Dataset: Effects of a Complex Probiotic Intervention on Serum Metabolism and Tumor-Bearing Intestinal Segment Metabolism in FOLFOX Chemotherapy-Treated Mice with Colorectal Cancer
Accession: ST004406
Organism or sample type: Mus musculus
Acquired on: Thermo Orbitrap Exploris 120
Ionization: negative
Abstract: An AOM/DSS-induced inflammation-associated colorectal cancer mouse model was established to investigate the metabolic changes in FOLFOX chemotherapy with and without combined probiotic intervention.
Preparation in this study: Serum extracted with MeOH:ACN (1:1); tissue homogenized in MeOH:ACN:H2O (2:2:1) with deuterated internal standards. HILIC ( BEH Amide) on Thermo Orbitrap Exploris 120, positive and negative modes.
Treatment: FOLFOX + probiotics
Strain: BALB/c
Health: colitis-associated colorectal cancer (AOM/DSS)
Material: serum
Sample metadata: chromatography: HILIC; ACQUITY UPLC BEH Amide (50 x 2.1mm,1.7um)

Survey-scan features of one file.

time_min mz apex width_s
2.93 311.060 7.9e4 4
2.93 328.235 7.4e4 58
2.93 210.016 7.0e4 8
2.93 199.010 6.2e4 9
2.93 245.059 6.2e4 10
2.93 99.045 6.2e4 9
2.93 298.069 4.8e4 6
2.93 86.024 4.5e4 4
2.93 297.279 4.3e4 27
2.94 208.984 7.4e5 4
2.94 302.072 2.3e5 5
2.94 283.029 1.4e5 4
2.94 299.005 1.3e5 2
2.94 183.028 9.6e4 4
2.94 291.026 9.4e4 4
2.94 220.995 9.4e4 15
2.94 329.028 8.1e4 4
2.94 293.068 7.8e4 4
2.94 379.972 7.6e4 4
2.94 329.248 4.6e4 37
2.94 316.061 3.7e4 4
2.94 374.991 3.5e4 4
2.95 209.948 1.5e5 4
2.95 314.064 1.1e5 6
2.95 224.958 8.8e4 6
2.95 365.088 6.9e4 11
2.95 457.135 5.1e4 11
2.95 320.028 3.5e4 3
2.95 218.998 2.3e4 4
2.96 102.056 2.4e5 4
2.96 229.007 1.9e5 4
2.96 286.024 1.7e5 3
2.96 407.130 1.3e5 3
2.96 130.039 1.2e5 3
2.96 261.028 1.1e5 3
2.96 398.122 9.5e4 5
2.96 425.123 7.4e4 4
2.96 226.012 5.9e4 3
2.96 219.048 4.2e4 3
2.97 341.083 1.3e6 5
2.97 274.060 2.1e5 4
2.97 217.082 1.8e5 3
2.97 258.082 1.1e5 2
2.97 228.986 6.6e4 3
2.97 330.031 4.4e4 4
2.97 219.977 4.2e4 4
2.99 199.037 1.0e6 3
2.99 752.403 1.1e5 3
2.99 143.991 3.9e4 4
2.99 118.075 3.7e4 6
2.99 117.068 3.2e4 4
2.99 335.078 2.5e4 4
2.99 157.123 2.1e4 4
3.00 766.925 8.9e5 3
3.00 736.914 8.5e5 3
3.00 765.918 5.5e5 3
3.00 735.907 5.3e5 3
3.00 162.939 4.1e5 4
3.00 326.145 5.7e4 4
3.01 277.073 3.4e5 2
3.01 154.036 1.7e5 3
3.01 87.020 1.6e5 6
3.01 328.106 1.1e5 4
3.01 216.027 4.2e4 5
3.01 351.960 4.1e4 5
3.02 528.277 1.5e6 3
3.02 269.087 1.4e6 3
3.02 278.087 1.2e6 5
3.02 271.106 1.1e6 3
3.02 260.077 4.0e5 5
3.02 217.022 3.6e5 4
3.02 180.066 2.8e5 3
3.02 223.081 2.4e5 3
3.02 244.082 1.8e5 5
3.02 254.106 1.7e5 3
3.02 146.082 1.5e5 7
3.02 465.968 8.9e4 4
3.02 156.052 7.0e4 4
3.02 225.061 6.8e4 3
3.02 137.024 6.8e4 6
3.02 223.027 6.7e4 5
3.02 134.047 6.1e4 6
3.02 137.046 5.4e4 6
3.02 237.061 5.1e4 3
3.02 148.040 4.9e4 5
3.02 114.019 4.8e4 6
3.02 123.019 3.7e4 4
3.02 367.991 3.5e4 3
3.02 122.024 3.4e4 11
3.03 187.001 1.6e6 3
3.03 113.024 1.0e6 4
3.03 101.024 9.5e5 4
3.03 588.832 8.8e5 4
3.03 244.058 7.2e5 3
3.03 103.040 6.6e5 8
3.03 142.975 6.4e5 3
3.03 410.001 5.9e5 3
3.03 507.979 5.4e5 3
3.03 119.016 5.1e5 3
3.03 71.014 4.2e5 3
